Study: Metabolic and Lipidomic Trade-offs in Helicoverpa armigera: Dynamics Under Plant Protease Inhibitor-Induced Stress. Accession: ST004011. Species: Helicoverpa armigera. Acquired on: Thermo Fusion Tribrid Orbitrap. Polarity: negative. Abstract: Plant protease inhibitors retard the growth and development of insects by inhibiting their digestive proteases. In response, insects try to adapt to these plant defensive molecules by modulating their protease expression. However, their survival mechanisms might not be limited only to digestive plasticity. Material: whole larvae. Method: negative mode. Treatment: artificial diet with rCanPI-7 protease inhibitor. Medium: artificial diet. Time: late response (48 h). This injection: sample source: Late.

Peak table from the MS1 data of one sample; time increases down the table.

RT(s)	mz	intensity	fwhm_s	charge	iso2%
743	729.5919	1.9e4	9	-	-
743	834.6306	1.7e4	13	-	-
743	956.5412	1.6e4	41	-	-
743	878.5514	1.5e4	11	-	-
743	1000.7386	1.5e4	14	-	-
743	599.5300	1.3e4	16	-	-
743	993.5795	1.3e4	27	-	-
743	992.5853	1.2e4	29	-	-
744	644.5398	1.0e5	16	1	27
744	937.5889	5.5e4	21	1	-
744	734.5560	4.1e4	13	1	-
744	932.5235	3.9e4	14	1	-
744	925.5964	3.9e4	43	1	-
744	656.5402	3.9e4	16	1	36
744	741.5910	2.2e4	16	-	-
744	786.5195	1.9e4	9	-	-
744	686.5951	1.5e4	12	-	-
744	859.5733	1.1e4	18	-	-
744	1023.5851	1.1e4	13	-	-
744	980.5616	9.6e3	20	-	-
746	608.5632	6.0e4	14	-	-
746	722.5571	5.6e4	14	1	-
746	614.5287	4.3e4	16	1	30
746	844.6523	4.1e4	14	-	-
746	620.5624	3.3e4	12	1	-
746	1000.5109	1.8e4	14	-	-
746	790.5455	1.2e4	12	-	-
746	692.5455	1.2e4	11	-	-
746	1170.5299	1.1e4	27	-	-
746	628.5252	1.1e4	11	-	-
746	854.5072	1.1e4	12	-	-
746	767.5851	1.0e4	20	-	-
746	822.6006	1.0e4	11	-	-
748	633.5451	1.1e4	11	-	-
750	395.3896	8.5e4	9	1	-
750	639.5213	5.2e4	11	1	-
750	626.5284	3.8e4	18	-	-
750	629.4929	2.5e4	11	-	-
750	840.6119	2.3e4	30	1	-
750	696.5792	1.6e4	29	-	-
750	613.5054	1.6e4	9	-	-
752	655.5084	4.3e4	9	-	-
752	866.5511	4.1e4	16	1	-
752	784.5872	2.3e4	21	-	-
752	980.5846	2.0e4	21	1	-
752	294.2160	1.4e4	41	-	-
752	683.5284	1.2e4	11	-	-
753	912.5963	7.3e4	29	1	15
753	665.5370	7.3e4	11	1	-
753	467.4472	7.1e4	9	1	-
753	754.5468	4.9e4	11	-	-
753	1026.5258	4.6e4	12	1	-
753	948.5168	2.0e4	38	-	-
753	882.5854	2.0e4	18	1	-
753	1094.5136	1.9e4	14	1	-
753	563.5058	1.7e4	14	-	-
753	814.5318	1.7e4	12	-	-
753	1005.5758	1.6e4	21	-	-
753	934.5375	1.6e4	23	-	-
753	957.6154	1.2e4	12	-	-
753	1163.7493	1.1e4	29	-	-
755	889.6269	4.1e4	18	1	-
755	725.5746	2.3e4	27	-	-
755	1189.7647	2.1e4	34	1	-
755	610.5781	2.1e4	14	1	-
755	311.1866	9.5e3	23	-	-
757	759.6002	7.1e4	16	-	-
757	857.6102	4.8e4	16	-	-
757	840.5739	4.4e4	12	-	-
757	814.5511	2.9e4	16	1	40
757	647.5590	2.2e4	12	-	-
757	648.5518	1.5e4	14	-	-
757	908.5617	1.3e4	14	-	-
757	827.5893	1.1e4	12	-	-
757	710.5809	1.0e4	18	-	-
757	828.6574	1.0e4	12	-	-
759	670.5554	7.6e4	14	1	30
760	846.6665	2.6e4	11	-	-
760	635.5817	1.6e4	14	-	-
760	622.5779	1.5e4	9	-	-
762	748.5722	6.9e4	18	1	-
762	960.5531	5.5e4	38	1	-
762	712.6106	5.4e4	20	-	-
762	780.5920	5.4e4	12	1	-
762	901.6259	4.4e4	21	1	-
762	658.5555	3.9e4	16	1	28
762	958.7437	3.2e4	16	-	-
762	700.6112	3.1e4	18	-	-
762	724.5720	3.0e4	12	-	-
762	451.4523	2.4e4	11	-	-
762	736.5722	2.1e4	14	1	-
762	709.5787	2.1e4	34	-	-
762	1002.7538	1.6e4	14	-	-
762	955.7248	1.4e4	18	1	-
762	495.4424	1.3e4	16	-	-
762	916.5682	1.3e4	16	-	-
762	208.1515	1.3e4	18	-	-
762	592.5660	1.1e4	11	-	-
764	628.5447	9.9e4	16	1	34
764	706.5614	2.5e4	16	-	-
764	866.5894	1.7e4	18	1	-
764	723.5943	9.7e3	21	-	-
764	710.5958	9.5e3	9	-	-
766	744.5924	5.4e4	14	1	-
766	801.5208	2.3e4	21	1	-
766	942.5660	2.0e4	23	1	-
766	1049.6017	1.7e4	27	-	-
766	969.6139	1.2e4	23	-	-
766	755.5155	1.2e4	18	-	-
768	903.6037	4.0e4	23	1	-
768	832.5611	3.4e4	21	1	-
768	958.5545	2.9e4	13	1	-
768	833.5634	2.0e4	16	-	-
768	1007.7328	1.0e4	11	-	-
769	822.5805	9.6e4	14	1	-
769	768.5919	7.7e4	14	1	-
769	527.4473	6.3e4	12	1	-
769	874.5798	5.9e4	23	1	11
769	890.5679	5.0e4	21	1	-
769	861.5875	2.9e4	27	1	42
769	832.5710	2.8e4	14	1	-
769	836.6177	2.8e4	21	-	-
769	1026.5430	2.6e4	18	-	-
769	707.5643	1.1e4	14	-	-
771	1007.5911	6.4e4	23	1	-
771	793.6007	6.1e4	22	1	28
771	884.6010	4.7e4	20	-	-
771	1172.5444	3.0e4	45	1	-
771	952.5863	1.5e4	20	1	-
771	997.5621	1.5e4	25	-	-
771	836.5783	1.5e4	16	-	-
771	1094.5302	1.3e4	34	1	-
771	786.6024	1.3e4	13	-	-
771	812.5799	1.2e4	11	-	-
771	1050.6054	1.0e4	14	-	-
771	1065.5497	1.0e4	29	-	-
773	1104.5571	5.5e4	41	1	20
773	981.6139	4.4e4	23	1	-
773	630.5608	3.6e4	18	1	30
773	740.6420	3.5e4	13	-	-
773	714.6263	3.0e4	16	1	-
773	1075.5783	2.9e4	32	1	-
773	883.6162	2.4e4	20	-	-
773	660.5713	2.3e4	13	1	-
773	929.5755	2.1e4	23	1	29
773	716.5972	1.5e4	23	1	-
773	706.5996	1.5e4	14	-	-
773	738.5863	1.5e4	9	-	-
775	637.5892	1.0e5	18	1	8
775	672.5711	6.8e4	16	1	28
775	694.5998	6.0e4	13	1	-
775	770.6081	3.7e4	14	1	-
775	636.5935	2.3e4	11	-	-
775	708.5767	1.5e4	13	-	-
775	1097.5310	9.8e3	38	-	-
775	1164.5157	9.2e3	49	-	-
777	849.5986	3.1e4	32	-	-
777	1028.5408	2.7e4	36	-	-
777	1143.5655	1.7e4	31	1	-
777	992.8505	1.2e4	9	-	-
778	641.5367	4.5e4	13	1	-
778	848.5954	3.5e4	20	-	-
778	743.6053	3.1e4	30	1	-
778	952.6274	2.6e4	22	-	-
778	724.6109	2.3e4	27	-	-
778	903.6423	1.7e4	18	-	-
778	473.2826	1.6e4	47	-	-
780	959.7559	1.1e5	14	1	-
780	1096.5275	1.8e4	39	-	-
780	631.5079	1.8e4	14	-	-
780	978.7530	1.6e4	18	-	-
780	917.5867	1.4e4	36	-	-
780	812.6167	9.5e3	9	-	-
780	921.6959	9.4e3	13	-	-
782	994.5980	9.1e4	23	1	18
782	835.6546	8.1e4	18	1	16
782	826.5941	7.8e4	14	1	12
782	957.7401	5.6e4	16	1	-
782	931.7249	4.3e4	14	1	-
782	423.4208	3.0e4	9	-	-
782	918.5818	2.1e4	20	-	-
782	1131.5761	1.8e4	27	-	-
782	986.5689	1.7e4	22	-	-
782	962.5669	1.6e4	18	1	-
782	642.5594	1.6e4	16	-	-
782	1009.6034	1.6e4	29	-	-
782	916.5837	1.5e4	27	-	-
782	984.5709	1.5e4	22	-	-
782	948.7149	1.5e4	18	-	-
782	655.5624	1.4e4	18	-	-
782	1029.5440	1.4e4	43	1	-
782	699.5900	1.2e4	29	-	-
782	1053.5599	1.0e4	27	-	-
784	754.6570	6.5e4	14	1	-
784	873.6274	6.3e4	30	1	14
784	1062.5855	5.1e4	25	1	17
784	850.5943	4.9e4	16	1	-
784	894.5819	3.2e4	14	1	-
784	443.2475	2.0e4	9	-	-
784	947.7116	1.6e4	20	-	-
